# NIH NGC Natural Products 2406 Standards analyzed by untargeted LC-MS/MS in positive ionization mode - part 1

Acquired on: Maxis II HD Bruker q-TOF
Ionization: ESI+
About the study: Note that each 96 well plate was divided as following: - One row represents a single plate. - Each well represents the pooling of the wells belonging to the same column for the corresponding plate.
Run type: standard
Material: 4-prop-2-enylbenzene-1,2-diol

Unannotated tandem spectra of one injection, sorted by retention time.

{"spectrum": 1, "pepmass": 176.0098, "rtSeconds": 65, "mz": [76.999, 86.991, 88.004, 95.009, 103.997, 104.016, 105.013, 116.005, 125.012, 146.008], "I": [19, 11, 14, 100, 10, 18, 10, 20, 11, 11]}

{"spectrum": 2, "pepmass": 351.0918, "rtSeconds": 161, "mz": [79.020, 152.061, 157.065, 181.065, 199.074, 210.065, 227.068, 255.066, 256.067, 273.074], "I": [9, 7, 6, 22, 6, 4, 24, 100, 5, 21]}

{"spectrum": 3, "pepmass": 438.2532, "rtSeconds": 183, "mz": [185.095, 213.128, 241.123, 241.158, 250.135, 265.160, 283.120, 283.167, 284.167, 325.178], "I": [18, 17, 12, 15, 12, 28, 12, 100, 14, 36]}

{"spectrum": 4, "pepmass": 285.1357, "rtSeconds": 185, "mz": [123.046, 135.043, 136.052, 137.060, 151.037, 166.059, 181.048, 196.073, 211.096, 225.048], "I": [10, 5, 6, 7, 6, 15, 43, 58, 100, 5]}

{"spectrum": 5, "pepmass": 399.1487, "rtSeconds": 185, "mz": [165.017, 183.026, 209.095, 212.081, 227.106, 255.100, 269.155, 283.095, 297.147, 301.069], "I": [100, 13, 13, 12, 31, 27, 19, 32, 33, 43]}

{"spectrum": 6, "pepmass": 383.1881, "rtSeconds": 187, "mz": [211.109, 221.097, 224.083, 238.098, 239.106, 240.110, 253.123, 281.153, 282.161, 341.176], "I": [33, 13, 26, 42, 90, 11, 9, 100, 16, 37]}

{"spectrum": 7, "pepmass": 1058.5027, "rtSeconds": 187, "mz": [211.111, 239.106, 281.153, 282.156, 309.149, 323.164, 341.173, 342.176, 383.184, 538.263], "I": [10, 27, 100, 16, 14, 47, 72, 12, 56, 25]}

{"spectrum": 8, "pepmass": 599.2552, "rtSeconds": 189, "mz": [211.110, 238.097, 239.106, 240.108, 263.143, 281.153, 282.157, 323.161, 341.175, 383.184], "I": [32, 17, 75, 14, 9, 100, 12, 29, 70, 14]}

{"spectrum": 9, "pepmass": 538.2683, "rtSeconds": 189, "mz": [211.110, 212.112, 238.098, 239.107, 281.153, 282.157, 313.179, 323.164, 341.174, 383.184], "I": [17, 9, 11, 34, 100, 23, 9, 35, 57, 21]}

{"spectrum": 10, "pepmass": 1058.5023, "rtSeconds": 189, "mz": [239.107, 281.153, 282.161, 323.164, 324.169, 341.174, 342.183, 383.182, 538.246, 539.262], "I": [30, 100, 29, 36, 15, 83, 19, 52, 15, 15]}

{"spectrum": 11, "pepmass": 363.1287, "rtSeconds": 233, "mz": [186.031, 201.054, 202.059, 214.022, 229.049, 230.053, 285.113, 286.112], "I": [32, 35, 5, 2, 100, 10, 26, 3]}

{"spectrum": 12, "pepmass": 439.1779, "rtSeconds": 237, "mz": [137.024, 141.017, 153.017, 165.018, 231.068, 241.049, 259.062, 315.048, 316.057, 439.172], "I": [7, 9, 5, 4, 2, 5, 3, 100, 19, 10]}

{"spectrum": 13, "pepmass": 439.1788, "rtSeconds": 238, "mz": [137.023, 141.017, 163.038, 165.016, 183.032, 213.053, 231.061, 315.050, 316.052, 439.183], "I": [7, 5, 3, 6, 3, 3, 4, 100, 13, 14]}

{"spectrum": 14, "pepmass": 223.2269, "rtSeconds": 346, "mz": [93.068, 94.074, 107.083, 108.089, 110.104, 119.063, 121.099, 122.105, 149.135, 150.137], "I": [10, 11, 19, 29, 13, 17, 23, 13, 14, 100]}
